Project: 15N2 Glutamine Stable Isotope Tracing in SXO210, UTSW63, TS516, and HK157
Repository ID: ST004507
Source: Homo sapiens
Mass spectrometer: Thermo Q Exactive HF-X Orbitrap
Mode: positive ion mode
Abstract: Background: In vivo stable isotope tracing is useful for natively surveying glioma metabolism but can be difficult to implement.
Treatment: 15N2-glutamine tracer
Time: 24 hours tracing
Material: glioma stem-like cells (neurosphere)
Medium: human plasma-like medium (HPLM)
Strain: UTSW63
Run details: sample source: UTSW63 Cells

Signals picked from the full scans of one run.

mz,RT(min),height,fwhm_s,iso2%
392.966,8.92,1.2e5,20,-
198.088,8.92,1.2e5,16,-
301.042,8.92,1.1e5,14,-
98.060,8.92,1.1e5,12,-
184.063,8.92,7.7e4,13,-
120.065,8.92,7.6e4,14,-
422.034,8.92,6.8e4,12,-
78.768,8.92,6.2e4,9,-
362.013,8.92,5.8e4,9,-
258.109,8.92,5.5e4,14,-
228.195,8.92,5.4e4,14,-
109.028,8.92,5.2e4,9,-
396.961,8.92,5.1e4,6,-
419.314,8.92,4.7e4,23,-
756.023,8.92,3.7e4,13,-
167.106,8.92,3.0e4,10,-
194.084,8.92,2.9e4,16,-
309.087,8.92,2.8e4,21,-
178.035,8.92,2.8e4,33,-
118.062,8.92,2.6e4,35,-
166.107,8.94,2.7e5,129,-
690.006,8.94,2.3e5,10,-
160.060,8.94,1.3e5,10,-
168.065,8.94,1.1e5,9,-
683.998,8.94,9.0e4,9,-
207.017,8.94,8.8e4,203,-
830.991,8.94,8.0e4,7,-
414.948,8.94,7.1e4,9,-
984.070,8.94,6.4e4,6,-
394.963,8.94,6.2e4,7,-
372.099,8.94,5.4e4,15,-
118.068,8.94,5.0e4,16,-
102.127,8.94,4.7e4,20,-
616.072,8.94,4.4e4,12,-
383.216,8.94,3.9e4,8,-
632.045,8.94,3.8e4,8,-
110.060,8.94,3.6e4,27,-
81.033,8.94,3.5e4,10,-
416.944,8.94,3.5e4,10,-
82.065,8.94,3.2e4,13,-
